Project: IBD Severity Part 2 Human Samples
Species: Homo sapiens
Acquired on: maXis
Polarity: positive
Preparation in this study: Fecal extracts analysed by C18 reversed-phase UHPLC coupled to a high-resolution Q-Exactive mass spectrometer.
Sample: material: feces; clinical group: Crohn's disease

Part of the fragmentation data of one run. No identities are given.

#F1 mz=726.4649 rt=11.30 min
685.4399[1000]
686.4443[524]
687.4481[104]

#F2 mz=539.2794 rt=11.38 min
120.9679[75]
123.0424[179]
158.9696[58]
200.9570[90]
211.0533[73]
221.0935[55]
281.2956[179]
282.2802[1000]
283.2813[174]
295.1502[59]
325.1636[63]
336.9225[55]
369.1507[55]
498.3155[75]
537.3119[90]
537.5390[71]

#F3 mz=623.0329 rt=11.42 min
64.9780[124]
90.9760[147]
158.9617[145]
216.9238[332]
226.9524[357]
311.1547[131]
314.0182[124]
393.9712[255]
413.9823[218]
415.9833[126]
457.9816[141]
477.3452[131]
477.9918[357]
540.0069[943]
558.0306[198]
565.3169[184]
621.4130[155]
623.0353[1000]

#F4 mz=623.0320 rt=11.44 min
90.9769[95]
120.0143[71]
158.9663[191]
163.0813[65]
216.9207[179]
226.9557[156]
248.9801[93]
284.9996[70]
287.9465[72]
311.9394[71]
393.9753[79]
413.9771[110]
476.0075[121]
477.9942[226]
540.0104[482]
558.0134[173]
623.0320[1000]

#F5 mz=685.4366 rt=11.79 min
123.0395[48]
148.9892[32]
197.0758[39]
209.0867[35]
223.0938[36]
226.9515[56]
245.0787[33]
301.1250[32]
311.1509[35]
683.6342[38]
685.4417[1000]

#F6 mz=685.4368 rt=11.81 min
64.9762[31]
123.0410[26]
158.9660[21]
219.0572[25]
251.1268[30]
311.1498[53]
323.1544[24]
385.1740[30]
682.3748[30]
683.4340[23]
683.6249[30]
685.4440[1000]

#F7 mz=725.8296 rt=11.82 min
226.9585[147]
293.1754[46]
325.2118[46]
396.1809[44]
420.8870[48]
425.2085[50]
664.4591[75]
685.4418[1000]
686.4503[504]
687.4474[176]
723.3481[56]
723.4596[54]

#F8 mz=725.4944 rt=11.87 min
158.9642[80]
226.9539[170]
336.9882[54]
343.2245[40]
351.1808[48]
367.1801[44]
685.4437[1000]
686.4483[337]
687.4492[97]
722.5953[41]
722.9647[80]

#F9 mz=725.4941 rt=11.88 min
62.9810[43]
158.9641[47]
226.9515[63]
237.1069[33]
315.1966[40]
381.1952[38]
383.1712[50]
421.2358[44]
435.1383[33]
590.9552[36]
621.3160[33]
685.4431[1000]
686.4442[434]
687.4492[91]
723.3644[87]
725.4961[144]

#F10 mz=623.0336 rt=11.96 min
90.9759[127]
158.9671[99]
191.0761[91]
200.9521[126]
216.9241[116]
226.9508[810]
283.1184[102]
420.8841[105]
483.9623[97]
558.0228[99]
619.4587[93]
621.3760[94]
623.0388[1000]

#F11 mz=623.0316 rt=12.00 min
80.9476[110]
90.9769[106]
149.9476[82]
158.9613[175]
216.9264[127]
226.9551[182]
233.1236[86]
333.2079[92]
351.1812[77]
371.9759[102]
379.1323[83]
393.9710[215]
415.9720[236]
455.9807[111]
475.9935[166]
477.9941[240]
540.0146[743]
541.0109[135]
558.0261[447]
619.4221[75]
623.0358[1000]

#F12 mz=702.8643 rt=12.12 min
90.9752[33]
158.9651[107]
200.9527[37]
226.9532[1000]
227.9565[53]
294.9406[53]
362.9287[196]
430.9188[102]

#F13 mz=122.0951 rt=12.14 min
62.9283[23]
63.0230[26]
65.0390[46]
77.0392[277]
78.0355[35]
79.0543[344]
80.0510[103]
81.0702[22]
91.0443[25]
92.0502[93]
93.0561[35]
93.0702[24]
94.0652[59]
95.0496[65]
105.0468[118]
106.0656[1000]
107.0734[309]
119.0744[28]
120.0816[429]
122.0972[505]

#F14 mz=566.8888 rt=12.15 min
90.9770[303]
158.9658[396]
188.1037[21]
226.9551[1000]
227.9578[31]
362.9324[48]
563.9249[31]

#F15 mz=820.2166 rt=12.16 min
89.0627[319]
133.0861[430]
166.0927[243]
177.1168[436]
188.1049[468]
210.1203[310]
226.9549[1000]
254.1452[237]
265.1508[296]
279.8248[219]
303.6718[188]
362.9385[328]
430.9242[273]
552.8510[188]
766.4506[205]
766.6489[208]
786.9598[347]
787.2076[183]
787.4582[572]
787.7161[279]
792.8561[186]
808.9749[232]

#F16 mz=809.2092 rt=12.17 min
89.0604[240]
133.0871[449]
144.0776[409]
166.0916[340]
177.1116[478]
188.1066[389]
226.9551[1000]
232.1348[276]
254.1445[344]
279.8272[313]
309.1804[259]
336.9358[281]
766.6632[272]
766.8463[294]
775.9568[304]
776.2057[492]
776.4587[422]
784.0543[290]
784.2601[240]
793.0632[326]
793.2690[324]
798.4697[333]

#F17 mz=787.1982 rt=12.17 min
89.0610[395]
133.0871[382]
144.0776[259]
177.1162[515]
188.1048[229]
221.1203[297]
226.9558[393]
232.1329[254]
254.1488[222]
731.4274[277]
749.2438[240]
757.6410[433]
757.8480[455]
758.0547[346]
775.4589[273]
775.8559[271]
783.8597[692]
784.0615[902]
784.2646[1000]
784.4622[799]
784.6655[337]
785.0662[221]

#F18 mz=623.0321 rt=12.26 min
125.9901[43]
232.9267[43]
289.9413[43]
331.9522[77]
351.9591[90]
373.9625[46]
393.9673[160]
413.9769[96]
415.9748[87]
455.9857[141]
457.9824[77]
475.9942[173]
477.9873[285]
540.0044[987]
541.0027[113]
558.0140[276]
559.0250[45]
602.0220[43]
623.0319[1000]
